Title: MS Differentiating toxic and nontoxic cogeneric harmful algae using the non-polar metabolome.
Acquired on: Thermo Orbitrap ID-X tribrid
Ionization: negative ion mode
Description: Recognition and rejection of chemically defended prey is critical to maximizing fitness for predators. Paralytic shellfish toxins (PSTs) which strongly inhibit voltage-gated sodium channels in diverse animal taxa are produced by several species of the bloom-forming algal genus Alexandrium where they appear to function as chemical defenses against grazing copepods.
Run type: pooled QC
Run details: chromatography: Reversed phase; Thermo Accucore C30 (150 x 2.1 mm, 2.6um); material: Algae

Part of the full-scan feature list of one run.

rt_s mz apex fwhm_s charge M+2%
219 865.580 7.6e6 6 1 14
219 983.503 2.4e6 4 1 22
219 602.446 2.1e6 4 1 7
220 491.342 6.7e6 4 1 9
220 793.559 2.9e6 5 1 12
220 537.348 7.2e5 4 1 -
220 492.342 5.9e5 4 1 23
221 723.465 1.0e6 4 1 12
221 794.579 1.3e6 4 1 -
221 635.562 6.2e5 8 1 11
221 849.585 6.1e5 5 1 21
222 158.975 1.1e6 8 - -
222 931.523 9.7e5 4 1 17
222 537.490 7.4e5 6 1 7
222 703.458 1.6e6 4 1 12
222 747.465 1.6e6 4 1 12
222 628.461 9.5e5 4 1 -
223 1013.514 1.2e6 4 1 21
223 642.477 8.9e5 4 1 8
224 1171.664 3.5e6 4 1 28
224 819.574 8.2e5 5 1 11
224 793.503 7.9e5 5 1 12
224 793.511 7.7e5 4 1 12
224 967.508 7.5e5 4 1 20
225 744.491 1.3e6 4 1 8
225 819.527 1.4e6 4 1 16
225 1071.633 9.4e5 3 1 17
226 651.495 2.7e6 4 1 9
226 680.510 1.5e6 3 1 10
227 959.595 3.6e6 3 1 18
227 699.465 8.9e5 3 1 -
228 1097.649 1.2e6 4 1 24
230 844.595 1.1e8 6 1 17
230 1644.192 5.5e6 4 1 63
230 719.495 9.5e5 6 1 8
230 668.493 7.4e5 7 1 12
232 719.487 1.4e6 6 1 10
232 744.563 1.2e6 5 1 14
233 745.503 1.4e6 5 1 -
233 1505.071 6.2e5 3 1 67
234 807.574 7.0e6 5 1 13
234 705.474 1.3e6 3 1 14
234 870.610 6.9e5 4 1 15
234 1011.238 6.3e5 6 1 58
235 983.503 1.7e6 3 1 19
235 749.480 1.3e6 3 1 12
235 743.487 9.9e6 4 1 10
235 632.489 1.8e6 4 1 8
236 795.527 8.0e5 5 1 15
237 616.461 5.4e6 5 1 7
237 762.529 6.4e5 6 1 15
238 815.531 2.9e7 4 1 15
238 1009.611 1.9e6 5 1 20
238 883.519 6.7e5 6 1 16
239 642.477 2.9e6 5 1 8
239 796.558 2.1e6 5 1 13
240 469.438 1.7e7 4 1 4
240 893.877 3.0e6 4 1 18
240 821.542 1.6e6 4 1 13
240 967.508 1.3e6 4 1 18
240 158.975 8.3e5 5 - -
241 630.477 3.1e6 4 1 4
241 841.547 1.2e6 4 1 14
241 985.519 9.0e5 4 1 22
241 649.449 7.1e5 4 1 -
242 846.610 2.0e6 4 1 16
242 1025.253 2.1e7 4 1 78
242 821.590 8.2e6 4 1 12
242 771.527 1.4e6 4 1 10
242 239.060 8.7e5 4 1 11
243 656.493 7.3e6 4 1 8
243 313.079 1.3e6 4 1 13
243 165.041 1.0e6 4 - -
243 935.595 1.9e6 5 1 17
243 741.516 7.1e5 7 1 20
245 793.514 5.8e7 5 1 12
245 861.502 8.4e5 6 1 12
245 1588.037 7.5e5 3 1 45
246 549.527 1.5e6 6 1 7
246 955.508 6.5e5 4 1 19
247 579.535 1.4e6 4 1 7
247 701.500 6.1e5 4 1 15
247 632.489 2.8e6 4 1 8
247 682.508 1.9e6 5 1 10
247 731.489 1.8e6 3 1 -
247 197.808 8.6e5 5 - -
247 195.811 7.8e5 4 - -
247 527.412 5.8e5 4 1 -
248 775.496 2.7e6 4 1 11
248 774.500 6.5e5 4 - -
249 564.463 1.1e6 4 1 6
249 733.503 7.6e5 4 1 8
249 819.530 5.4e6 4 1 22
250 822.537 1.1e7 4 1 15
250 711.516 1.4e6 7 1 13
251 788.524 7.7e5 5 1 14
252 932.647 6.9e5 4 1 19
252 469.438 6.2e5 6 1 -
253 802.605 2.7e6 4 1 12
253 810.574 2.5e6 4 1 13
254 745.503 1.7e6 5 1 10
254 688.477 7.2e5 4 1 8
254 690.531 8.8e5 4 1 11
254 701.480 7.4e5 3 1 -
255 620.489 3.9e6 4 1 8
255 549.526 1.2e6 7 1 -
255 675.465 1.1e6 5 1 11
256 707.489 2.8e6 3 1 11
257 797.542 1.4e7 4 1 13
257 751.496 4.3e6 5 1 12
257 865.530 1.5e6 4 1 15
257 750.500 1.1e6 5 - -
257 646.505 2.2e6 7 1 10
257 593.551 7.1e5 4 1 9
257 589.450 6.8e5 4 1 -
257 630.477 5.9e5 4 1 -
258 854.564 2.1e6 4 1 14
258 552.465 6.8e5 4 1 -
258 649.552 6.3e5 7 - -
258 997.647 1.3e6 4 1 23
259 688.492 1.1e6 4 1 -
259 670.508 2.8e7 5 1 9
260 738.496 6.8e5 5 1 11
262 1085.257 1.3e6 6 1 78
263 1470.013 2.2e6 3 1 52
263 158.975 7.4e5 7 - -
263 871.483 6.5e5 4 1 25
263 757.505 1.4e7 4 1 16
263 801.512 7.0e6 4 1 15
263 800.516 1.7e6 4 - -
263 747.476 7.7e5 5 - -
264 696.524 3.8e6 4 1 9
264 553.494 7.7e5 4 1 -
265 634.505 7.2e7 4 1 9
265 588.499 7.0e6 4 1 9
265 702.492 5.5e6 4 1 9
265 651.464 2.3e6 4 1 9
265 650.468 6.3e5 4 1 -
266 748.482 2.9e6 7 1 11
266 1224.013 9.1e5 3 1 48
266 847.558 3.1e6 6 1 16
266 985.519 8.8e5 8 1 26
269 624.476 2.4e7 3 1 31
269 773.534 2.3e7 3 1 11
269 747.518 4.8e6 6 1 10
269 651.495 3.8e6 3 1 10
269 1363.042 2.5e6 3 1 39
269 1337.026 7.0e5 4 1 37
269 841.521 6.5e5 4 1 15
270 873.574 1.0e6 4 1 16
271 657.473 1.6e6 4 1 10
272 566.478 2.3e6 5 1 7
273 872.626 7.5e6 5 1 16
273 747.526 1.4e6 4 1 11
273 772.594 6.2e6 5 1 11
274 1099.273 3.1e7 4 1 100
274 239.060 2.6e6 4 1 11
274 313.079 1.3e6 4 1 10
274 165.041 1.1e6 4 1 8
274 223.029 1.0e6 4 1 9
274 701.480 3.3e6 6 1 10
275 700.484 8.8e5 6 - -
276 773.542 1.5e7 5 1 11
276 841.530 1.1e6 5 1 16
276 622.505 1.3e6 4 1 11
276 763.514 5.9e5 4 1 31
278 1110.644 2.6e6 6 1 28
279 833.579 9.6e5 4 1 15
281 666.531 7.2e5 5 1 12
282 1252.045 1.0e6 4 1 45
283 648.520 4.4e7 4 1 10
283 762.498 3.8e6 6 1 11
283 602.515 3.7e6 5 1 8
283 1052.639 3.7e6 6 1 26
283 638.492 5.6e6 5 1 32
283 716.508 4.7e6 6 1 11
283 665.511 1.3e6 5 1 10
284 601.449 2.0e6 5 1 6
285 761.534 1.9e6 5 1 10
286 487.441 7.1e5 4 1 33
287 497.470 2.3e7 5 1 5
287 949.940 3.8e6 4 1 20
287 799.558 1.7e6 5 1 14
287 1007.612 8.5e5 6 1 28
287 611.446 6.3e5 6 - -
288 787.549 4.5e6 5 1 10
288 1010.694 7.1e5 5 1 23
288 677.480 2.0e6 5 1 10
289 753.512 1.1e6 5 1 14
289 523.485 3.9e6 4 1 6
290 636.521 5.7e5 4 1 -
290 821.546 6.8e5 5 1 16
290 621.582 5.9e5 6 1 9
291 703.496 1.2e6 5 1 10
291 591.572 7.9e5 5 1 9
293 835.594 1.9e6 5 1 17
294 1159.276 1.1e6 7 1 79
297 158.975 1.2e6 23 1 -
298 761.534 7.6e5 5 1 12
298 776.545 6.6e5 5 1 14
298 653.480 1.3e6 4 1 6
298 813.573 5.9e5 5 1 16
299 802.560 3.3e6 5 1 12
300 787.550 4.0e6 5 1 12
300 523.486 9.4e5 5 1 7
304 617.482 6.1e5 4 1 -
304 783.563 5.7e5 5 1 -
304 703.496 2.1e6 3 1 12
307 1173.291 1.8e7 6 1 106
307 239.060 1.8e6 6 - -
307 313.079 8.4e5 6 1 13
307 649.454 5.8e5 5 1 10
308 223.029 5.9e5 6 - -
308 1241.279 9.9e5 6 1 87
311 1012.710 1.4e6 4 1 26
311 691.563 5.9e5 6 1 10
313 717.579 7.1e6 5 1 11
315 950.673 8.6e6 4 1 21
315 581.526 5.9e6 4 1 7
315 679.496 5.0e6 4 1 10
315 1035.643 6.3e5 4 1 22
315 775.550 1.2e6 4 1 8
315 678.500 1.2e6 4 - -
316 668.547 4.0e6 3 1 9
317 953.528 9.7e7 4 1 31
317 790.561 1.5e6 6 1 11
317 1544.022 1.0e6 4 1 63
317 747.484 6.4e5 4 1 -
319 1862.061 6.9e6 4 1 -
319 943.501 5.8e5 6 1 46
319 1021.517 2.5e6 6 1 22
320 1067.507 8.9e5 4 1 28
321 816.576 5.6e6 6 1 13
322 1594.036 1.4e6 4 1 71
322 608.526 3.1e6 4 1 9
323 570.510 1.8e6 3 1 5
323 717.579 9.2e5 4 1 10
323 797.499 8.8e5 4 1 14
324 729.512 6.5e6 6 1 11
324 685.505 3.5e6 4 1 9
324 728.515 1.6e6 6 - -
324 1326.013 6.8e5 3 1 37
324 626.536 6.7e5 4 1 -
324 675.476 7.0e5 5 1 32
325 972.525 4.3e6 5 1 9
325 1610.031 2.0e6 3 1 82
325 969.523 5.8e7 5 1 27
325 158.975 1.3e6 13 - -
325 1037.511 7.0e5 5 1 26
326 1637.050 1.3e6 4 - -
327 801.573 5.5e6 5 1 12
327 1291.884 2.8e6 4 1 56
327 967.545 8.1e6 4 1 16
327 983.539 1.9e6 7 1 25
327 1636.047 8.7e5 4 - -
327 701.492 7.4e5 4 1 27
327 1638.052 7.1e5 4 1 27
327 1289.905 6.2e5 4 1 45
329 711.520 1.9e6 5 1 14
329 755.527 3.7e6 6 1 12
329 1233.295 1.5e6 6 1 100
329 754.531 8.8e5 6 - -
330 951.513 1.8e6 4 1 15
330 837.568 1.5e6 4 1 19
331 881.575 5.7e5 4 1 19
332 790.560 7.4e5 5 1 13
334 816.576 5.5e6 5 1 11
335 801.565 5.7e5 5 - -
335 967.544 3.7e6 4 1 21
335 731.594 1.3e6 5 1 13
336 629.480 3.1e6 4 1 7
336 628.484 7.4e5 4 1 -
336 953.529 6.9e5 5 1 27
339 1020.676 1.1e6 6 1 23
339 952.688 1.9e7 6 1 21
339 682.563 1.6e6 6 1 11
340 525.501 8.4e6 6 1 7
340 655.496 3.4e6 4 1 8
340 654.500 8.4e5 4 - -
341 165.041 7.1e5 2 - -
341 830.592 5.7e5 4 1 10
342 313.079 1.4e6 4 1 14
342 239.060 1.3e6 4 1 10
342 551.517 8.4e5 5 1 8
342 223.029 6.3e5 4 - -
342 1247.310 2.1e7 4 1 -
343 1464.042 7.7e5 3 1 50
343 1315.298 7.7e5 4 1 96
344 893.508 1.8e6 4 1 21
346 1922.082 5.7e6 4 1 -
346 973.512 5.9e5 5 1 34
346 983.539 5.2e7 6 1 26
347 1051.527 5.1e6 6 1 25
347 986.541 3.5e6 6 1 8
347 1097.518 2.2e6 4 1 32
349 731.594 7.8e5 6 1 16
350 610.541 2.0e6 5 1 8
351 749.499 7.1e5 5 1 13
352 681.512 2.1e6 5 1 7
354 1018.530 2.0e6 4 1 18
355 158.975 1.2e6 11 1 4
358 909.503 1.3e6 6 1 17
362 995.576 1.9e6 4 1 20
363 1307.314 9.7e5 7 1 109
368 612.557 1.5e7 4 1 8
368 680.544 3.5e6 4 1 9
368 726.535 2.1e6 5 1 10
368 602.528 9.1e5 4 1 35
369 830.592 1.0e6 6 1 17
369 1579.131 8.8e5 4 1 62
371 609.557 3.4e6 6 1 7
372 1011.570 6.5e7 4 1 30
372 1079.559 4.5e6 4 1 24
372 1978.144 3.8e6 4 1 -
372 1125.549 1.7e6 4 1 39
374 1436.308 8.7e5 4 1 69
374 1435.308 6.1e5 4 - -
375 1321.330 1.1e7 4 1 -
375 1389.317 7.9e5 5 1 99
376 1047.682 8.4e5 5 1 23
377 928.689 2.0e6 5 1 20
379 987.490 1.5e7 4 1 42
379 1003.485 1.7e6 4 1 34
379 1055.478 1.6e6 4 1 37
379 1929.983 6.1e5 3 1 -
381 757.543 6.7e5 5 1 15
382 745.610 7.0e5 4 1 14
385 1079.559 1.5e6 4 1 23
385 1978.144 1.0e6 4 1 -
386 1073.698 1.6e6 5 1 19
387 1011.570 3.8e7 6 1 30
387 657.512 3.2e6 4 1 7
388 1381.333 1.9e6 4 1 -
388 1075.713 1.2e6 3 1 25
388 656.515 8.4e5 3 - -
388 158.975 7.2e5 12 - -
388 1047.715 6.1e5 3 1 18
390 553.531 8.7e6 4 1 7
390 683.527 5.5e6 4 1 9
390 682.531 1.4e6 4 - -
390 639.520 8.2e5 3 1 -
390 1001.506 7.3e5 4 1 34
391 579.547 1.5e6 3 1 8
391 775.646 8.8e5 3 1 15
391 1016.741 3.6e6 4 1 23
391 917.631 1.7e6 2 1 24
391 709.543 6.3e5 3 1 -
393 1395.348 2.6e7 4 1 -
393 239.060 1.7e6 4 1 9
393 223.029 1.0e6 4 - -
393 313.079 1.0e6 4 1 12
393 165.041 9.0e5 4 - -
393 1281.832 6.2e5 3 1 39
393 1463.336 5.8e5 3 1 -
393 1336.766 1.4e6 5 1 30
395 1097.731 2.1e6 4 1 32
395 1017.501 8.9e5 4 1 32
395 954.705 4.1e6 4 1 19
398 1175.745 1.7e6 3 1 26
399 1350.782 2.6e6 4 1 29
400 1455.353 1.5e6 3 1 -
400 1075.713 3.1e7 3 1 23
400 1143.701 6.7e5 4 1 33
400 1256.809 6.0e5 4 1 31
401 1101.729 9.7e5 3 1 27
402 1469.367 2.0e7 3 1 -
402 239.060 1.4e6 4 1 11
402 223.029 1.0e6 3 - -
402 313.079 9.8e5 3 - -
402 975.682 6.1e5 3 1 18
402 165.041 6.0e5 4 - -
404 956.720 3.3e7 4 1 21
404 1024.708 9.8e5 4 1 26
404 1270.825 7.7e5 4 1 31
404 1868.443 7.0e5 3 1 82
405 637.589 3.4e6 3 1 10
405 1099.747 8.5e5 3 1 28
406 1529.371 1.2e6 3 1 -
406 901.549 7.0e5 3 1 20
406 1075.747 2.0e6 4 1 24
407 1544.386 3.0e7 3 1 94
407 1543.386 1.9e7 3 - -
407 313.079 1.1e6 8 1 16
407 223.029 8.6e5 8 - -
410 1125.762 1.3e7 3 1 28
410 1025.731 2.8e6 3 1 18
410 1603.390 1.2e6 3 1 -
410 1151.778 1.2e6 3 1 39
411 685.543 1.3e6 3 1 9
411 1051.746 1.1e6 4 1 25
411 581.562 9.5e5 3 1 -
411 1045.532 5.8e5 3 1 39
412 1618.405 2.6e7 3 1 103
412 1617.405 1.6e7 3 - -
412 165.041 6.2e5 7 - -
412 1103.745 7.9e6 3 1 22
413 1129.761 5.8e5 4 1 31
414 1003.713 2.1e6 3 1 17
415 1677.410 8.9e5 3 1 -
416 1691.425 7.9e6 3 1 -
